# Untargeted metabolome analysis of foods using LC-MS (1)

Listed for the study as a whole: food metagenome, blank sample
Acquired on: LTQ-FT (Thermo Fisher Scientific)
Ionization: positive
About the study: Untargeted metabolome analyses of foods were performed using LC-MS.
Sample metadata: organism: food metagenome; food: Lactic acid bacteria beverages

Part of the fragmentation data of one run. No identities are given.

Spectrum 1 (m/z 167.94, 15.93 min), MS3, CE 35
(109.9658, 100)|(125.9740, 96)|(149.9676, 35)|(137.8080, 20)|(126.9459, 17)|(108.0123, 6)|(140.2303, 5)|(70.9540, 5)

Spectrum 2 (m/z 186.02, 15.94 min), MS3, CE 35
(167.9209, 100)|(126.0463, 61)|(156.0598, 36)|(143.9624, 14)|(113.7408, 7)

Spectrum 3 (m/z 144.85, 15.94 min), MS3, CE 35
(126.9310, 100)|(98.9410, 32)|(84.9694, 32)|(70.9897, 9)|(100.9448, 5)|(68.9024, 4)

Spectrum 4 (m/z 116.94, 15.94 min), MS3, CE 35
(98.8633, 100)|(68.9900, 13)|(70.7953, 10)

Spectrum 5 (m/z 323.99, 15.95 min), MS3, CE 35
(287.9294, 100)|(306.0420, 77)|(234.0077, 52)|(257.9247, 30)|(270.0207, 23)|(240.0425, 19)|(198.0454, 7)|(257.2209, 6)|
(295.2402, 6)|(228.1478, 6)|(209.7611, 6)|(251.7890, 4)|(185.8341, 4)

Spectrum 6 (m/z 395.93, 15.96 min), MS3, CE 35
(377.7892, 100)|(282.2593, 36)|(234.2459, 25)|(305.8354, 15)|(275.7311, 15)|(365.9908, 15)|(359.9306, 10)|(321.6799, 8)|
(364.9651, 7)|(241.3354, 6)|(249.1529, 6)

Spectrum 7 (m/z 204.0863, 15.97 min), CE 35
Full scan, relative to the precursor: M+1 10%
(168.0010, 100)|(186.0511, 63)|(143.9531, 61)|(113.9342, 55)|(125.9322, 46)|(156.0343, 27)|(138.0340, 24)|(145.0226, 20)|
(95.8739, 18)|(127.0219, 10)|(186.9872, 7)|(149.9281, 6)|(83.9807, 5)|(162.0240, 5)

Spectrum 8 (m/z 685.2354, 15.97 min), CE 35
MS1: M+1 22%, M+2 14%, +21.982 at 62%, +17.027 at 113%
(669.1264, 100)|(410.0549, 60)|(305.9280, 55)|(369.2379, 50)|(639.1677, 27)|(221.2137, 22)

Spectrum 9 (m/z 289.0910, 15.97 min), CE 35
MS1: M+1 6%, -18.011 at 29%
(270.9491, 100)|(280.0885, 48)|(253.0000, 24)|(208.0124, 16)|(243.0546, 12)|(126.8455, 11)|(199.0703, 9)|(144.8672, 9)|
(240.8975, 8)|(225.1298, 8)|(222.9524, 7)|(199.9946, 7)|(206.9223, 7)|(261.2065, 5)|(229.0228, 5)|(193.1894, 4)

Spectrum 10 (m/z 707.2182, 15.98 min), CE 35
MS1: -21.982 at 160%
(365.2477, 100)|(535.6889, 15)|(305.3330, 5)

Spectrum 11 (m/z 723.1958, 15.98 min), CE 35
(440.9409, 100)|(667.5012, 80)|(705.0645, 70)|(381.0889, 54)|(625.0539, 37)|(704.2623, 33)|(685.9957, 31)|(525.5311, 26)|
(543.0065, 15)|(623.4636, 7)

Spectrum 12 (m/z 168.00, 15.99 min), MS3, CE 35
(149.9283, 100)|(109.8690, 75)|(126.0382, 48)|(138.0621, 20)|(122.0197, 17)|(126.6855, 10)|(125.0497, 4)

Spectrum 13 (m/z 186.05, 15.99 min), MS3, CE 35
(167.9996, 100)|(125.9016, 59)|(156.0105, 34)|(143.9666, 15)|(59.9537, 6)|(138.0577, 5)

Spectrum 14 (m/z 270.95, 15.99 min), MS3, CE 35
(253.2182, 100)|(243.0929, 73)|(229.0415, 31)|(223.0108, 26)|(126.8523, 24)|(215.0266, 23)|(207.0983, 21)|(211.3067, 17)|
(225.1858, 16)|(130.9001, 15)|(190.1014, 14)|(228.2063, 14)|(235.0233, 13)|(198.8302, 11)|(153.1103, 10)|(177.2988, 10)|
(192.9183, 9)|(165.1460, 9)|(179.1065, 9)|(180.9406, 7)|(145.1060, 7)|(123.0979, 6)|(134.8779, 6)|(142.9263, 6)|
(137.0858, 5)|(201.0927, 5)|(117.1201, 5)|(156.9605, 5)

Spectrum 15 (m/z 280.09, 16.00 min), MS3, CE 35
(271.1146, 100)|(198.9832, 31)|(144.8050, 17)|(262.1312, 9)|(162.6838, 6)

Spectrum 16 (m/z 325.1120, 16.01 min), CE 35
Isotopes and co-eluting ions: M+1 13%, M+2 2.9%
(289.0409, 100)|(306.9736, 34)|(270.9794, 29)|(268.1356, 28)|(162.9379, 21)|(258.9888, 16)|(144.9487, 13)|(269.1882, 9)|
(126.9710, 8)|(247.0398, 7)|(229.0911, 7)|(241.0093, 6)|(253.1442, 6)|(258.1825, 4)|(135.0783, 4)

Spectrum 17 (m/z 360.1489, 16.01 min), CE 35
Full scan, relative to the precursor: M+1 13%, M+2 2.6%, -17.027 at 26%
(324.8420, 100)|(342.9618, 66)|(342.1786, 12)|(288.9819, 11)|(306.9234, 9)|(198.1156, 4)

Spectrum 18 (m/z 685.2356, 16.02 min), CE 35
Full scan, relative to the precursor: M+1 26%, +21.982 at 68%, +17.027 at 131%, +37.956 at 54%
(443.0455, 100)|(667.0160, 91)|(324.9020, 87)|(437.4341, 75)|(326.2957, 55)|(438.2665, 42)

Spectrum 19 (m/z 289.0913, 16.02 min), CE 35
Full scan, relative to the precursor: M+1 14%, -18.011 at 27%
(271.0750, 100)|(280.0439, 43)|(253.0617, 22)|(243.0717, 14)|(207.8478, 12)|(126.9449, 12)|(199.0030, 11)|(144.8655, 9)|
(211.1436, 8)|(229.0634, 7)|(192.9133, 6)|(222.8963, 5)|(225.0675, 5)|(187.0025, 5)

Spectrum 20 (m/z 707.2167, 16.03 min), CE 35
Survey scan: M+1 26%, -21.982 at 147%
(365.1553, 100)|(535.6029, 9)

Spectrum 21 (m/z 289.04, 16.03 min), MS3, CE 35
(271.2115, 100)|(253.0630, 35)|(243.2718, 24)|(207.0742, 21)|(127.0836, 18)|(211.1086, 16)|(222.9938, 16)|(229.1014, 13)|
(203.0127, 13)|(144.6675, 12)|(259.2507, 12)|(235.0628, 11)|(196.5348, 10)|(226.8802, 10)|(188.9280, 9)|(241.1119, 8)|
(138.9476, 8)|(117.4409, 7)|(147.2406, 5)|(193.2693, 5)|(201.0722, 4)

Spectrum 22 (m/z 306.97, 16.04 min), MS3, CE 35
(289.1054, 100)|(270.9574, 57)|(279.0210, 32)|(241.0710, 30)|(229.0006, 26)|(253.1814, 22)|(213.0670, 16)|(276.9644, 13)|
(187.2965, 13)|(260.9792, 12)|(247.0429, 11)|(199.1875, 11)|(225.0727, 10)|(242.9514, 9)|(178.8819, 6)|(195.1443, 4)|
(207.1075, 4)|(231.1771, 4)|(258.7895, 4)

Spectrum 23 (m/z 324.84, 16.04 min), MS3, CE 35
(288.7817, 100)|(271.0801, 64)|(289.4236, 39)|(162.9475, 25)|(296.2306, 16)

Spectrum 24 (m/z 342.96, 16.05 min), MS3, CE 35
(289.3779, 100)|(173.8358, 80)|(324.7257, 54)|(295.3458, 30)|(308.0964, 21)

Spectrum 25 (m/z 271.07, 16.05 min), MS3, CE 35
(253.1257, 100)|(211.2146, 56)|(243.0349, 50)|(207.1694, 36)|(235.0271, 35)|(193.1636, 31)|(252.5242, 27)|(225.0066, 26)|
(230.1899, 25)|(182.9960, 23)|(227.1483, 21)|(241.0627, 18)|(176.9826, 16)|(204.9160, 12)|(191.0984, 11)|(126.9039, 10)|
(223.0355, 10)|(262.2398, 10)|(165.0925, 8)|(157.1925, 8)|(172.9935, 7)|(256.2650, 7)|(108.9012, 7)|(229.1277, 6)|
(203.1448, 6)|(216.8721, 5)|(163.0675, 5)|(97.0003, 4)

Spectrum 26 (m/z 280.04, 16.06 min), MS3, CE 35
(271.1067, 100)|(199.0452, 63)|(255.7099, 11)|(189.9130, 11)|(272.1529, 8)|(241.0097, 8)|(145.0246, 7)|(162.2139, 5)

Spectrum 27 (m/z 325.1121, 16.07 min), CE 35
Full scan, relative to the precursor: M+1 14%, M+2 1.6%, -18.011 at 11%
(289.0220, 100)|(307.0680, 35)|(271.0019, 28)|(258.8026, 17)|(144.9366, 16)|(253.0656, 9)|(216.9701, 8)|(228.9591, 8)|
(241.0844, 7)|(269.1681, 7)|(126.8435, 6)|(268.2554, 6)|(247.0401, 4)

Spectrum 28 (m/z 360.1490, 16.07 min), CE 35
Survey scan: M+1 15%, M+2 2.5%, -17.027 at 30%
(325.0472, 100)|(342.9826, 87)|(324.3286, 24)|(342.1437, 16)|(288.9101, 14)|(306.7061, 12)|(276.6960, 4)

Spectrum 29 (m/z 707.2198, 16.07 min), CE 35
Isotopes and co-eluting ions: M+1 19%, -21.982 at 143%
(365.2089, 100)|(535.3301, 8)

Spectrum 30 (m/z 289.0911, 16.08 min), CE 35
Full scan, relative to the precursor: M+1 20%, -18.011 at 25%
(270.9788, 100)|(279.9862, 58)|(253.0081, 26)|(144.8144, 24)|(126.9659, 14)|(208.1541, 11)|(261.1382, 10)|(225.1801, 10)|
(242.9244, 9)|(241.0092, 9)|(228.9405, 8)|(200.1194, 8)|(259.1917, 7)|(217.0546, 7)|(235.1597, 7)|(210.9440, 6)|
(223.1310, 6)|(198.9089, 6)|(280.6946, 4)

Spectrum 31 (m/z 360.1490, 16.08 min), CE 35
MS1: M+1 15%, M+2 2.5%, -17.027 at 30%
(326.0251, 100)|(343.9046, 95)|(325.1942, 54)|(343.0490, 34)|(289.9418, 26)|(273.6996, 8)|(301.1785, 6)|(271.2289, 5)|
(259.8877, 5)|(277.1249, 4)

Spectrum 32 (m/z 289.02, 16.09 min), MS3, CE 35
(270.9615, 100)|(253.2487, 48)|(223.0829, 25)|(211.0768, 15)|(213.2811, 12)|(110.9636, 11)|(117.0783, 10)|(172.8699, 9)|
(240.9908, 9)|(199.2005, 8)|(258.9941, 7)|(127.0301, 7)|(155.0064, 7)|(141.2889, 6)|(176.9577, 6)|(243.0290, 5)|
(91.3853, 5)

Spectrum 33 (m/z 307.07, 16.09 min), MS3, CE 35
(240.9597, 100)|(289.0221, 71)|(242.9436, 66)|(231.3519, 64)|(199.1070, 50)|(278.6281, 33)|(279.3008, 33)|(271.3191, 31)|
(261.1506, 31)|(229.0996, 25)|(161.0754, 23)|(277.1333, 21)|(253.1365, 20)|(224.9716, 18)|(178.9984, 17)|(145.1156, 16)|
(215.3361, 14)|(270.6985, 9)|(183.0637, 8)|(170.8180, 8)|(202.9030, 8)|(193.2574, 8)|(137.2318, 7)|(114.9209, 6)|
(177.1993, 6)|(198.4542, 6)|(219.2414, 5)|(264.9740, 5)

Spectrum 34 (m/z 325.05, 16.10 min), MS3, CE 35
(162.9538, 100)|(288.8226, 64)|(271.2167, 61)|(258.8710, 17)|(206.1324, 17)|(145.0228, 16)|(126.9028, 15)|(247.4733, 15)|
(307.1384, 9)|(234.9921, 5)

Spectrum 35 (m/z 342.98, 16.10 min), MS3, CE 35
(221.0136, 100)|(325.0731, 92)|(331.7032, 73)|(252.9742, 60)|(324.1196, 48)|(162.9431, 32)

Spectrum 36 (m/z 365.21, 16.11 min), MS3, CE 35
(347.2726, 100)|(305.0792, 83)|(203.1491, 22)|(283.6704, 6)|(334.9400, 6)|(245.1899, 4)

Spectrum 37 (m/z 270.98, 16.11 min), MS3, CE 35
(253.1225, 100)|(181.0699, 34)|(235.0567, 33)|(204.8664, 26)|(145.0759, 22)|(127.0669, 18)|(227.0585, 18)|(217.0553, 15)|
(213.1748, 14)|(193.1349, 13)|(225.1480, 12)|(211.1324, 11)|(243.1254, 11)|(241.1281, 10)|(97.0001, 8)|(163.0189, 8)|
(198.6876, 7)|(151.0871, 7)|(158.1602, 6)|(122.8194, 5)|(178.9146, 4)

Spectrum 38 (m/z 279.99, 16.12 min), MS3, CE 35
(271.1048, 100)|(198.9738, 51)|(144.8821, 24)|(219.3549, 20)|(166.5716, 15)|(162.9560, 8)

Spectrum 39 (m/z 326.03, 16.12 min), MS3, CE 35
(289.7673, 100)|(163.0025, 99)|(122.5765, 52)|(271.9050, 32)|(145.9068, 31)|(259.2389, 27)|(254.3770, 21)

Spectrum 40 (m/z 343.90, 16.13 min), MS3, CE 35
(287.2726, 100)|(315.0529, 86)|(253.1537, 59)|(325.3737, 45)|(220.0272, 29)|(297.3229, 28)

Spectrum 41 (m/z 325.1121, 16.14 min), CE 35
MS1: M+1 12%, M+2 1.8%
(288.9983, 100)|(307.0783, 37)|(271.0377, 27)|(162.9602, 17)|(288.3076, 15)|(258.8712, 14)|(144.9809, 10)|(269.2470, 10)|
(268.1844, 9)|(253.1044, 8)|(228.9695, 7)|(241.0064, 6)|(246.8598, 6)|(126.9694, 6)|(216.9499, 5)|(135.0403, 4)|
(258.2673, 4)

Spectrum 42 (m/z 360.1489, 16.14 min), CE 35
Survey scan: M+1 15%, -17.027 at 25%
(324.8790, 100)|(342.9060, 68)|(342.2578, 17)|(324.1306, 15)|(289.1288, 11)|(306.8996, 7)|(180.0254, 5)

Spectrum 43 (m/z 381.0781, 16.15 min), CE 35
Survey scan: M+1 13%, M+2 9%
(290.0106, 100)|(363.0436, 84)|(200.8652, 43)|(219.0371, 41)|(144.9918, 27)|(321.0663, 18)|(297.1346, 16)|(254.2658, 10)|
(137.0126, 9)|(250.0177, 8)|(351.3557, 7)|(344.7714, 6)|(326.8138, 6)|(273.0795, 6)|(322.1670, 6)|(335.2730, 6)

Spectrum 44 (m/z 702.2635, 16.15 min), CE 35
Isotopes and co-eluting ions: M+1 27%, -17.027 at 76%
(325.1194, 100)|(684.4388, 68)|(556.0375, 64)|(647.3448, 60)|(683.4151, 53)|(674.6328, 37)|(443.2203, 37)|(419.3915, 21)

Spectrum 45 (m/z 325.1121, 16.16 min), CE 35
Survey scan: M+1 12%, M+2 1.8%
(290.0720, 100)|(308.0464, 51)|(269.2198, 46)|(272.0123, 22)|(259.9962, 15)|(268.1207, 13)|(230.0432, 8)|(259.1714, 6)|
(241.9158, 6)|(253.8528, 5)|(313.0917, 5)|(144.9422, 5)|(163.8944, 5)

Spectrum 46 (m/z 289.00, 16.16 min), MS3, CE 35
(271.0360, 100)|(203.1717, 28)|(253.0680, 26)|(126.9955, 24)|(145.0442, 16)|(211.0827, 13)|(228.9317, 12)|(116.9468, 12)|
(243.0565, 11)|(261.2198, 10)|(223.0481, 9)|(148.9729, 8)|(241.0145, 7)|(187.0761, 6)|(111.0102, 5)|(198.9660, 5)|
(184.7688, 4)|(168.8954, 4)

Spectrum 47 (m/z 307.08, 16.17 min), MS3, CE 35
(289.1309, 100)|(229.0194, 76)|(278.8263, 55)|(261.0878, 31)|(243.0510, 26)|(271.1441, 25)|(258.8041, 23)|(147.1326, 20)|
(240.9646, 19)|(193.1950, 15)|(199.1678, 15)|(252.9604, 12)|(218.9533, 11)|(265.5286, 10)|(246.9689, 8)|(170.8611, 7)|
(194.8967, 7)|(126.9825, 7)|(201.1689, 6)|(124.8431, 6)|(225.0563, 5)|(227.1205, 5)|(276.8876, 5)

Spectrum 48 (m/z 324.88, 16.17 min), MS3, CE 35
(288.7764, 100)|(213.0687, 48)|(271.0645, 43)|(162.8776, 41)|(144.9844, 39)|(307.0367, 22)|(305.8445, 7)

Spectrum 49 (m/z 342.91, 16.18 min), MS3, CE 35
(268.2259, 100)|(266.2457, 61)|(192.1160, 31)|(340.3635, 30)

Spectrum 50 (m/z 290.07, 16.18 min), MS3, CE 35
(154.8470, 100)

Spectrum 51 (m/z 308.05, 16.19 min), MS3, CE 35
(195.1370, 100)|(262.3701, 64)|(224.0435, 62)|(230.1773, 61)|(290.0247, 60)|(232.1064, 57)|(192.1832, 32)|(252.3538, 31)
